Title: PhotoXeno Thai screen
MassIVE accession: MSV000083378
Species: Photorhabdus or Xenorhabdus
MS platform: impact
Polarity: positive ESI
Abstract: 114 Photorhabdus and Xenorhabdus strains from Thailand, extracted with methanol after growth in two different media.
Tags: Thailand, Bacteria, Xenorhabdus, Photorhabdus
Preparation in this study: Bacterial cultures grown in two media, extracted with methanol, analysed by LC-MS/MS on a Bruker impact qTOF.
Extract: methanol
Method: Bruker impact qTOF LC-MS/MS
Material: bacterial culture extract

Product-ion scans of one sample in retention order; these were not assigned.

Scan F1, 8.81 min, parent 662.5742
99.0797	16
102.0660	39
115.0726	13
117.0900	18
124.0795	68
133.0850	100
144.0759	19
146.0939	26
155.1006	25
166.0898	16
170.1100	11
177.1127	44
178.1167	12
213.0930	35
221.1172	17
255.1382	64
268.1567	12
292.1224	14
410.1812	11
658.5583	18
658.7026	11
658.8860	11

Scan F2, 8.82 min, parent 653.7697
99.0789	16
102.0658	34
124.0799	25
133.0845	44
144.0774	22
146.0935	18
168.1056	13
177.1144	14
213.0910	47
255.1372	51
256.1414	17
283.1169	15
292.1219	22
293.0851	16
311.0938	24
401.1774	32
401.6791	13
410.1833	100
410.6856	48
411.1893	14
649.4114	14
651.3712	18

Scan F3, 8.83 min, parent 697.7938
102.0666	42
117.0911	18
124.0802	36
133.0856	100
144.0757	33
145.0553	11
146.0923	29
155.0987	21
166.0906	12
177.1121	22
188.1030	9
210.1098	9
213.0915	20
221.1390	20
254.1390	14
255.1370	38
258.1638	11
265.1389	10
695.2366	16
695.4187	16
695.5735	10
695.8995	10

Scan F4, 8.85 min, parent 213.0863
103.0527	28
104.0606	5
107.0484	100
108.0517	9
109.0277	8
115.0538	8
121.0278	9
128.0614	19
129.0679	7
135.0433	55
141.0690	7
151.0549	11
152.0616	54
153.0661	8
165.0701	59
166.0762	17
167.0852	26
176.0629	11
177.0693	26
194.0728	6
195.0797	6
211.0732	6

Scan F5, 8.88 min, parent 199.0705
95.0490	18
98.0591	100
115.0517	17
116.0612	17
117.0689	60
124.1096	17
128.0620	22
129.0684	26
141.1346	16
144.0571	25
150.0454	16
151.0532	20
152.0629	40
153.0711	15
154.0722	95
155.0596	34
165.0710	44
166.0720	19
177.0654	24
178.0811	15
181.0663	41
197.1264	50

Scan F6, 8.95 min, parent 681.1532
99.0795	9
102.0664	62
113.0590	8
115.0751	12
117.0906	22
124.0799	43
131.0692	7
133.0855	100
134.0886	6
144.0753	19
146.0934	27
155.0982	12
166.0899	18
168.1062	11
177.1119	38
178.1143	6
190.1187	7
199.1257	8
210.1156	7
221.1391	9
367.0791	39
368.0819	8

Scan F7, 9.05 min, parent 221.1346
97.0255	20
101.0372	17
101.9186	24
105.0670	22
105.9324	17
106.9245	22
111.0424	35
132.0759	16
132.9383	16
134.9529	39
139.0562	16
144.0219	20
146.0599	67
149.0219	100
157.0052	49
162.0302	17
175.0629	17
177.0470	20
190.0776	30
191.0850	59
192.0914	45
193.0991	18

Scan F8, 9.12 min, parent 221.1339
96.9418	15
101.9485	15
102.9121	16
115.0430	14
118.9985	18
123.0042	20
127.0382	14
131.9239	15
134.9551	66
135.0057	25
137.9637	15
145.0813	14
146.0198	13
146.0596	55
146.0954	22
149.0217	69
157.0136	16
165.0861	21
189.0715	23
191.0872	100
192.0969	23
218.1014	14

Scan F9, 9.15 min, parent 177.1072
96.9713	14
97.9682	29
99.9851	12
101.0027	100
101.9520	17
102.9289	13
105.0688	19
115.0540	42
117.0066	17
117.0685	22
119.0578	14
120.9985	14
121.0863	13
128.0644	51
128.1084	18
134.9184	27
134.9798	14
135.0906	24
145.0670	12
148.1090	12
149.0197	18
152.0705	15

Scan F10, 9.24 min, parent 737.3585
99.0791	16
102.0662	46
117.0902	19
120.0801	23
124.0799	36
133.0856	100
144.0764	22
146.0934	31
157.1215	12
159.0925	41
166.0891	15
177.1120	39
188.1031	14
210.1150	10
221.1382	10
239.1398	29
300.1708	9
306.1590	15
313.1540	28
334.1565	12
425.2188	12
499.2335	13

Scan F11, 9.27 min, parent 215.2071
98.0591	7
99.0631	6
107.0490	15
109.0278	4
128.0620	3
135.0430	4
146.0602	5
158.1901	100
159.1923	17
165.0698	7
166.0736	6
191.0847	6

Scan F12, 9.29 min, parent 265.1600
95.0836	9
103.0529	18
107.0484	61
117.0342	7
121.0273	12
123.0424	7
134.9543	8
135.0430	98
143.0866	14
148.0761	7
152.0621	18
165.0696	18
166.0767	14
167.0862	46
168.0899	7
176.0606	10
177.0706	11
185.0967	6
192.0956	8
195.0836	9
199.0768	8
213.0912	100

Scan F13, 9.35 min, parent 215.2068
103.0856	9
170.1905	6
172.2056	100
173.2101	9

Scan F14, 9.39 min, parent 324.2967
97.0755	19
98.0626	21
109.0357	18
131.0011	50
134.9780	64
146.0948	19
152.9459	79
170.9094	26
201.0392	31
215.2111	100
216.2144	36
220.0423	23
221.1000	20
233.1286	19
251.0682	19
267.0479	22
276.2277	23
286.2841	22
308.2922	29
313.0550	26
314.0639	20
322.2393	40

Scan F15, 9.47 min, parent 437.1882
109.0998	2
114.1275	2
136.9731	2
143.1169	4
152.1422	3
180.9453	2
182.1546	5
210.1474	2
215.2124	2
227.2132	2
228.1595	39
229.1638	6
240.9839	2
245.9378	2
258.1592	2
259.0923	2
293.1379	2
297.2389	6
303.1208	8
304.1223	2
364.2058	2
437.1931	100

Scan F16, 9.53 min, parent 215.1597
98.0588	53
100.0771	17
107.0486	18
115.0546	28
121.9407	26
122.0805	17
125.9628	28
130.0640	19
138.1358	19
142.0418	19
143.0868	29
145.0158	17
146.0639	20
153.1151	24
154.0728	29
155.0770	20
155.1534	36
167.0311	22
172.9099	18
188.0731	18
191.0871	100
192.0939	32

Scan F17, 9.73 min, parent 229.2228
172.2055	100
173.2091	10

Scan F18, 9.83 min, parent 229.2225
117.1016	3
118.9432	4
172.2060	100
173.2097	16

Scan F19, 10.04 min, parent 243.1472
95.0848	15
96.0870	14
98.0579	23
103.0536	36
103.9823	15
105.0695	44
116.9668	16
119.9936	17
120.0799	100
137.9223	26
148.1127	15
153.8930	17
154.0732	56
158.1111	17
162.9752	16
165.0721	34
172.1104	19
196.1694	21
204.0953	16
212.0821	19
225.0727	19
240.1006	33

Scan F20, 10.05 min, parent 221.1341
104.9290	16
115.0547	20
116.9699	20
117.0543	16
122.0702	22
124.0531	16
126.9663	20
128.0614	15
130.0620	18
131.0724	20
133.1060	17
134.9554	54
140.9959	15
146.0566	39
146.0964	30
147.0672	20
153.8982	18
161.0317	20
165.0624	16
169.9515	17
191.0853	100
192.0954	24

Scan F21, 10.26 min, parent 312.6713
95.0838	17
101.0571	15
101.9953	15
107.0819	15
112.1190	19
121.1073	14
129.0334	15
129.0703	17
136.9736	100
142.9379	14
144.9786	14
154.9409	34
175.0343	20
177.0480	15
180.1014	15
239.0508	15
243.0462	17
253.1881	15
254.0709	14
269.0628	15
271.0600	23
311.0980	17

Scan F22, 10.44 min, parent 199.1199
98.0606	34
100.0755	25
102.0875	14
103.0938	18
112.0267	13
115.9680	13
117.0709	17
118.0281	13
123.9738	29
124.0233	22
124.1096	40
129.0660	20
135.9606	13
141.0671	13
141.1401	21
144.9076	16
153.0668	23
154.0722	100
155.0786	16
169.1353	37
170.1315	29
197.1311	36

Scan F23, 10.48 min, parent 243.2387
96.0651	11
98.9832	8
106.0703	7
112.0246	9
120.0794	42
121.0857	8
121.1003	11
123.0438	8
144.0521	8
154.0757	20
160.9813	9
161.0385	7
162.9780	7
171.1049	7
181.1133	8
186.2226	100
187.2243	9
196.9809	8
199.8859	11
203.0823	8
221.0949	9
240.0981	8

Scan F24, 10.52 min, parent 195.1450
98.0599	97
103.0531	19
106.0745	16
107.0111	16
107.0474	25
113.9621	25
114.0513	13
115.0524	32
124.1103	52
125.0705	15
135.0421	17
135.0932	14
136.1105	19
137.0693	15
139.0296	15
141.1470	17
149.1065	14
154.0730	100
164.1071	13
165.0694	20
169.1322	22
171.0662	14

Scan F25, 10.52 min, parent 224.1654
95.0830	100
97.0633	31
97.1004	29
105.0338	21
106.0730	17
107.0846	33
109.0988	22
111.0766	23
125.0743	18
125.9307	18
126.9661	19
130.0736	22
134.1050	25
135.0429	28
135.1139	18
137.9648	26
149.0216	20
168.9473	19
191.0963	17
192.0892	20
193.0867	19
199.1748	18

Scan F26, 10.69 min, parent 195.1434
98.0585	100
100.0764	20
107.0097	19
107.0488	54
108.0509	8
118.0704	8
124.1110	24
125.0016	8
125.1114	14
126.9766	8
135.0434	25
147.0893	10
153.0631	15
154.0731	72
154.1015	11
155.0720	9
160.9543	9
165.1028	15
169.1334	11
177.0659	10
179.0823	10
191.0855	14

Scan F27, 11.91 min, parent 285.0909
95.0840	12
109.0253	7
129.0693	7
153.0691	7
165.0694	17
173.0408	15
180.0783	9
181.0874	7
191.0844	11
192.0923	22
197.0395	21
203.0842	8
204.0946	9
205.1015	8
210.0674	22
211.0685	10
219.0803	7
220.0891	13
221.0919	17
225.0370	10
243.0476	100
244.0485	10

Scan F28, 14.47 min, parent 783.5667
99.0792	11
102.0667	6
108.0844	6
115.0746	8
117.0898	16
124.0807	7
133.0854	24
144.0755	16
166.0904	14
177.1121	11
188.1038	11
210.1167	8
232.1301	4
301.1407	5
393.2973	100
394.3005	18
395.3010	4
413.2663	51
414.2694	15
